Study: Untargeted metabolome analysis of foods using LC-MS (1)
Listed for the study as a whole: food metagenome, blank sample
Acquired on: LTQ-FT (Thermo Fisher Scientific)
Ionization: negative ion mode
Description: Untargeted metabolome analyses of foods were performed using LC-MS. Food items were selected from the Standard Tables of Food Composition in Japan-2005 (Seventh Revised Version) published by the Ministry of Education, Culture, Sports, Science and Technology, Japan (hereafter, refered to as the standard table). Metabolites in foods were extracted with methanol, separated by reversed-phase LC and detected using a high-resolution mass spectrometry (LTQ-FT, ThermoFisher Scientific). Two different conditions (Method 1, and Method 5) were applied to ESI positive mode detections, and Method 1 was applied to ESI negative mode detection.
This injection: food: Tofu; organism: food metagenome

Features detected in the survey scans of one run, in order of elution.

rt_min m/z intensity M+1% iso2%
11.19 711.182 5.7e4 - -
11.19 997.099 5.2e4 84 -
11.19 563.838 5.0e4 - -
11.19 847.075 4.7e4 - -
11.19 955.620 4.5e4 - -
11.19 839.172 4.1e4 - -
11.19 969.073 4.1e4 - -
11.19 1214.993 3.5e4 - -
11.19 674.488 3.4e4 - -
11.19 460.391 3.1e4 - -
11.19 520.341 2.9e4 - -
11.19 840.152 2.8e4 - -
11.19 519.590 2.8e4 70 -
11.19 711.173 2.7e4 - -
11.19 913.639 2.6e4 - -
11.19 833.138 2.5e4 - -
11.19 448.262 2.4e4 - -
11.19 879.646 2.1e4 - -
11.19 957.136 2.1e4 - -
11.19 711.280 2.1e4 - -
11.19 516.235 2.0e4 - -
11.19 711.273 2.0e4 - -
11.19 611.609 1.9e4 - -
11.19 450.790 1.6e4 - -
11.23 614.744 8.7e4 - -
11.23 612.651 7.8e4 - -
11.23 789.204 6.6e4 - -
11.23 561.200 6.5e4 - -
11.23 846.079 4.5e4 - -
11.23 921.128 4.4e4 - -
11.23 424.958 4.3e4 - -
11.23 613.696 3.9e4 - -
11.23 1354.016 3.8e4 - -
11.23 394.608 3.8e4 - -
11.23 845.085 3.6e4 - -
11.23 920.733 3.4e4 - -
11.23 471.076 3.4e4 - -
11.23 1005.089 3.3e4 - -
11.23 1348.939 3.3e4 - -
11.23 483.075 3.3e4 - -
11.23 479.854 3.2e4 - -
11.23 1343.902 3.2e4 - -
11.23 931.122 2.5e4 - -
11.23 749.430 2.0e4 - -
11.23 448.542 1.7e4 - -
11.23 711.296 1.5e4 - -
11.26 1461.409 9.3e4 58 26
11.26 1021.065 9.2e4 - -
11.26 750.211 8.6e4 - -
11.26 962.256 8.5e4 - -
11.26 967.430 7.8e4 - -
11.26 517.721 7.7e4 - -
11.26 959.689 7.0e4 - -
11.26 562.076 7.0e4 - -
11.26 516.977 6.2e4 - -
11.26 647.145 6.1e4 - -
11.26 560.326 6.0e4 - -
11.26 610.572 5.0e4 - -
11.26 142.247 4.2e4 - -
11.26 518.840 3.9e4 - -
11.26 502.242 3.0e4 - -
11.26 562.516 2.9e4 - -
11.26 561.637 2.8e4 - -
11.26 564.723 2.5e4 - -
11.26 368.313 2.2e4 - -
11.26 963.544 1.9e4 - -
11.26 516.730 1.8e4 - -
11.26 750.993 1.8e4 - -
11.29 711.194 1.0e5 57 -
11.29 853.141 9.9e4 - -
11.29 562.956 8.3e4 - -
11.29 517.178 8.2e4 - -
11.29 747.095 6.8e4 - -
11.29 748.650 6.5e4 - -
11.29 1124.128 6.1e4 - -
11.29 387.115 6.0e4 - -
11.29 1127.651 5.8e4 - -
11.29 1122.375 5.4e4 - -
11.29 552.449 5.2e4 - -
11.29 1125.886 4.1e4 - -
11.29 424.965 3.8e4 - -
11.29 615.796 3.8e4 - -
11.29 966.130 3.7e4 - -
11.29 483.724 3.6e4 - -
11.29 711.250 3.6e4 67 -
11.29 1053.341 3.6e4 - -
11.29 482.104 3.2e4 - -
11.29 559.454 3.2e4 - -
11.29 518.093 2.9e4 - -
11.29 450.507 2.8e4 - -
11.29 751.778 2.8e4 - -
11.29 481.781 2.4e4 - -
11.29 1331.440 2.3e4 - -
11.29 745.548 2.2e4 - -
11.29 559.890 2.2e4 - -
11.29 1137.303 1.8e4 - -
11.29 564.280 1.8e4 - -
11.29 539.591 1.7e4 - -
11.32 859.086 7.5e4 - -
11.32 341.109 5.6e4 - -
11.32 394.622 4.6e4 - -
11.32 518.467 3.9e4 - -
11.32 1104.909 3.6e4 - -
11.32 520.718 2.7e4 - -
11.32 1118.885 2.2e4 - -
11.32 839.124 2.2e4 - -
11.32 480.174 2.2e4 - -
11.32 451.072 2.1e4 - -
11.32 449.944 2.0e4 - -
11.32 449.382 1.6e4 - -
11.34 837.126 6.8e4 - -
11.34 702.176 4.9e4 - -
11.34 671.969 3.6e4 - -
11.34 560.762 2.9e4 - -
11.34 911.268 2.8e4 - -
11.34 368.307 2.4e4 - -
11.37 835.081 9.6e4 - -
11.37 1219.381 8.9e4 39 42
11.37 703.163 8.4e4 29 -
11.37 1425.378 8.1e4 72 104
11.37 1405.386 7.2e4 - -
11.37 789.236 6.6e4 - -
11.37 140.241 6.5e4 - -
11.37 552.468 6.0e4 - -
11.37 880.272 5.5e4 - -
11.37 1442.852 5.5e4 - -
11.37 853.052 5.1e4 - -
11.37 922.991 4.1e4 - -
11.37 925.247 3.7e4 - -
11.37 999.285 3.2e4 - -
11.37 821.151 3.0e4 - -
11.37 1369.342 2.6e4 - -
11.37 875.305 2.4e4 - -
11.37 629.085 1.6e4 - -
11.37 697.565 1.6e4 - -
11.40 833.083 1.0e5 - -
11.40 1117.348 9.6e4 42 -
11.40 1191.283 8.1e4 - -
11.40 1120.627 6.6e4 - -
11.40 924.988 6.5e4 - -
11.40 424.978 4.9e4 - -
11.40 502.245 3.5e4 - -
11.40 627.088 3.3e4 - -
11.40 763.143 2.9e4 - -
11.40 539.598 1.7e4 - -
11.43 798.254 8.6e4 - -
11.43 687.005 4.1e4 - -
11.43 1355.230 4.0e4 - -
11.43 863.246 3.8e4 - -
11.46 914.203 1.0e5 - -
11.46 916.199 7.8e4 - -
11.46 1420.375 6.0e4 - -
11.46 1029.229 5.5e4 - -
11.46 1263.325 5.2e4 51 -
11.46 844.262 5.0e4 50 -
11.46 689.001 4.7e4 - -
11.46 1205.311 3.8e4 - -
11.46 502.233 3.2e4 - -
11.46 918.197 3.1e4 - -
11.46 837.228 2.0e4 - -
11.46 675.072 1.8e4 - -
11.46 601.093 1.6e4 - -
11.48 617.066 9.7e4 - -
11.48 690.571 9.4e4 - -
11.48 613.840 9.0e4 - -
11.48 1057.327 6.9e4 47 40
11.48 789.219 6.8e4 - -
11.48 1101.270 6.6e4 44 61
11.48 552.457 6.2e4 - -
11.48 979.349 5.8e4 38 85
11.48 424.970 5.2e4 - -
11.48 394.615 4.6e4 - -
11.48 1418.376 4.5e4 - -
11.48 460.383 4.1e4 - -
11.48 736.174 3.6e4 - -
11.48 920.750 3.5e4 - -
11.48 895.221 2.9e4 - -
11.52 549.168 8.8e4 - -
11.52 1258.321 8.0e4 46 42
11.52 1256.323 6.6e4 50 -
11.52 1381.101 5.0e4 - -
11.52 893.223 4.9e4 - -
11.52 590.199 4.9e4 - -
11.52 1043.267 4.4e4 41 -
11.52 738.172 3.6e4 - -
11.52 756.143 2.7e4 - -
11.52 1395.400 2.5e4 - -
11.52 480.816 1.9e4 - -
11.52 539.112 1.8e4 - -
11.52 450.789 1.6e4 - -
11.52 1351.472 1.6e4 - -
11.55 107.829 4.0e4 - -
11.55 891.227 3.3e4 - -
11.55 1108.285 2.2e4 - -
11.55 749.215 2.2e4 - -
11.55 1240.349 2.0e4 - -
11.55 807.257 1.9e4 - -
11.58 1175.425 8.6e4 44 29
11.58 613.831 7.4e4 - -
11.58 1173.429 6.9e4 56 -
